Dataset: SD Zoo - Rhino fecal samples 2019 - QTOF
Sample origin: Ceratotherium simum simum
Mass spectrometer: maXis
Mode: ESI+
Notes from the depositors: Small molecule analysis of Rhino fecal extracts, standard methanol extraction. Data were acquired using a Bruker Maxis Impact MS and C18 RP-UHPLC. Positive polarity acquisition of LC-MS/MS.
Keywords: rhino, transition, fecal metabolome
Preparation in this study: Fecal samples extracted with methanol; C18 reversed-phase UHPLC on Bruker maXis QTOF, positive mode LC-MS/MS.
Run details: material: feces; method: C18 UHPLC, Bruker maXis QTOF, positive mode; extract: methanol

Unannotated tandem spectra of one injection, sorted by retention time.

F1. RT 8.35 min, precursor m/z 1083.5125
Very strong (above 70% of base peak): 535.2705
Strong (30-70%): 536.2742
Medium (10-30%): 537.2828
Weak (below 10%): 538.2892,549.2470

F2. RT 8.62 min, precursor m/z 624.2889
Very strong (above 70% of base peak): 622.0285
Medium (10-30%): 540.0067
Weak (below 10%): 455.9864,475.9958,477.9896,545.2567,558.0169,605.2752,621.4154,622.6278

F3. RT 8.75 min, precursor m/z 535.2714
Very strong (above 70% of base peak): 535.2722
Weak (below 10%): 195.0974,209.0773,462.2380,463.2869,507.2788,508.2518,508.2773,509.2856,520.2523

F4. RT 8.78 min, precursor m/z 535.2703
Very strong (above 70% of base peak): 535.2696
Weak (below 10%): 123.0412,137.0579,282.2793,461.2372,462.2416,463.2851,476.2654,507.2725,508.2780

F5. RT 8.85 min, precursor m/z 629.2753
Very strong (above 70% of base peak): 629.2740
Medium (10-30%): 123.0411,197.0799,209.0799,223.0647,223.0953,237.1097,295.1529,355.0708,627.4401

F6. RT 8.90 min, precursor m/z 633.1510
Very strong (above 70% of base peak): 633.1505
Medium (10-30%): 123.0417,137.0576
Weak (below 10%): 195.0969,197.0765,211.0936,295.1510,329.1545,630.2742,631.4670

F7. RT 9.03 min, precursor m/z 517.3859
Very strong (above 70% of base peak): 517.3859
Medium (10-30%): 123.0427,237.1078
Weak (below 10%): 137.0587,139.0725,165.0525,195.0979,197.0784,255.1166,295.1477

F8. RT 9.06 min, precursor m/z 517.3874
Very strong (above 70% of base peak): 517.3854
Medium (10-30%): 123.0420,137.0570,193.0871,195.1016,197.0791,209.0777,235.1329,237.1081,515.3684

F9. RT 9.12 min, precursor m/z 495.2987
Very strong (above 70% of base peak): 495.3014
Medium (10-30%): 123.0426
Weak (below 10%): 137.0557,181.0841,193.0824,195.0997,209.0806,237.1083,251.1275,493.2350

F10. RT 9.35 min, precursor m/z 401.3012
Very strong (above 70% of base peak): 401.3004
Medium (10-30%): 123.0425
Weak (below 10%): 121.0613,137.0551,179.0681,197.0780,211.0931,255.1201,399.2090,399.2863

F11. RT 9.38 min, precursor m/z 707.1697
Very strong (above 70% of base peak): 707.1679
Weak (below 10%): 123.0420,181.0841,184.0737,237.1095,356.0725,357.0663,401.2998,704.5313,705.3788

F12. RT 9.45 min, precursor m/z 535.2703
Very strong (above 70% of base peak): 535.2723
Medium (10-30%): 237.1086
Weak (below 10%): 123.0405,251.1239,282.2817,295.1498,401.3040,533.3523,533.3915,533.4153

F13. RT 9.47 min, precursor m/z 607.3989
Very strong (above 70% of base peak): 607.3972
Medium (10-30%): 365.1732
Weak (below 10%): 115.0880,123.0422,197.0792,209.0808,282.2852,379.1898,605.4099,605.4676

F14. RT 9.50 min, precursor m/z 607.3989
Very strong (above 70% of base peak): 607.3989
Medium (10-30%): 365.1743
Weak (below 10%): 123.0416,181.0862,197.0798,237.1087,296.2958,307.1566,366.1732,605.3738

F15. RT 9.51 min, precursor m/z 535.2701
Very strong (above 70% of base peak): 535.2745
Medium (10-30%): 123.0412
Weak (below 10%): 137.0564,179.0695,193.0824,195.0980,237.1096,282.2786,295.1489,533.2490

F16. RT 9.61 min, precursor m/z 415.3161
Very strong (above 70% of base peak): 415.3154
Medium (10-30%): 123.0423,137.0566
Weak (below 10%): 109.0656,135.0849,193.0831,197.0778,209.0778,223.0940,413.2350

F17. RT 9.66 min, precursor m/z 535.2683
Very strong (above 70% of base peak): 535.2703
Medium (10-30%): 123.0423
Weak (below 10%): 179.0670,181.0800,193.0849,197.0797,251.1280,262.2521,282.2806,507.2825

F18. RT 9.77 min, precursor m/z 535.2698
Very strong (above 70% of base peak): 535.2713
Medium (10-30%): 137.0566,195.0997,237.1101,251.1269
Weak (below 10%): 123.0418,255.1227,282.2773,307.1546,533.2613

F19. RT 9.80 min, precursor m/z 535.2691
Very strong (above 70% of base peak): 535.2708
Medium (10-30%): 282.2807
Weak (below 10%): 123.0424,181.0832,237.1100,251.1310,255.1192,307.1499,463.2847,533.3774

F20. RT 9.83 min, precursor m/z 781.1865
Very strong (above 70% of base peak): 781.1855
Medium (10-30%): 355.0696
Weak (below 10%): 209.0761,237.1104,301.0643,356.0701,357.0683,359.0308,373.0959,431.0826

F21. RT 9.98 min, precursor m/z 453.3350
Very strong (above 70% of base peak): 187.0365
Medium (10-30%): 188.0415,209.0784,237.1103,267.1201,451.2633,453.3364
Weak (below 10%): 123.0399,223.0940,295.1521

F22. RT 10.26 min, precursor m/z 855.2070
Very strong (above 70% of base peak): 855.2081
Medium (10-30%): 356.0700
Weak (below 10%): 195.0998,251.1268,341.1519,351.1747,355.0720,357.0727,441.2045,853.4666

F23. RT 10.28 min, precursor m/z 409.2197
Very strong (above 70% of base peak): 179.0677,237.1113
Strong (30-70%): 179.1041,223.0928,351.1789,409.2205
Medium (10-30%): 238.1140,295.1487,335.1831,407.1989

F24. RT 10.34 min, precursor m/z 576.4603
Very strong (above 70% of base peak): 576.4593
Medium (10-30%): 237.1093
Weak (below 10%): 123.0410,195.1000,197.0792,293.1356,295.1529,329.1555,334.2350,457.3608

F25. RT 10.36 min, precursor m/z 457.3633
Very strong (above 70% of base peak): 457.3620
Medium (10-30%): 123.0421
Weak (below 10%): 137.0569,181.0825,193.0819,197.0797,209.0784,237.1087,251.1246,267.1171

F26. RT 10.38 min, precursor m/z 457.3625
Very strong (above 70% of base peak): 457.3632
Medium (10-30%): 123.0420,137.0575,237.1093
Weak (below 10%): 121.0622,179.0679,181.0840,197.0794,209.0779,223.0947

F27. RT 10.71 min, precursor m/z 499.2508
Very strong (above 70% of base peak): 123.0418,237.1114
Strong (30-70%): 179.0682,181.0827,223.0959,251.1238,295.1511,497.2715
Medium (10-30%): 195.0984,209.0777

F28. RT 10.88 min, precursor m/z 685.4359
Very strong (above 70% of base peak): 685.4363
Weak (below 10%): 123.0410,158.9631,181.0839,197.0804,223.0947,237.1094,295.1499,323.1505,621.4103

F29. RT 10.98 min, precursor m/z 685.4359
Very strong (above 70% of base peak): 685.4358

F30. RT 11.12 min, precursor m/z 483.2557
Very strong (above 70% of base peak): 237.1101,295.1517
Strong (30-70%): 123.0417,179.0668,181.0855,195.1000,197.0780,251.1261,481.2789,483.2523
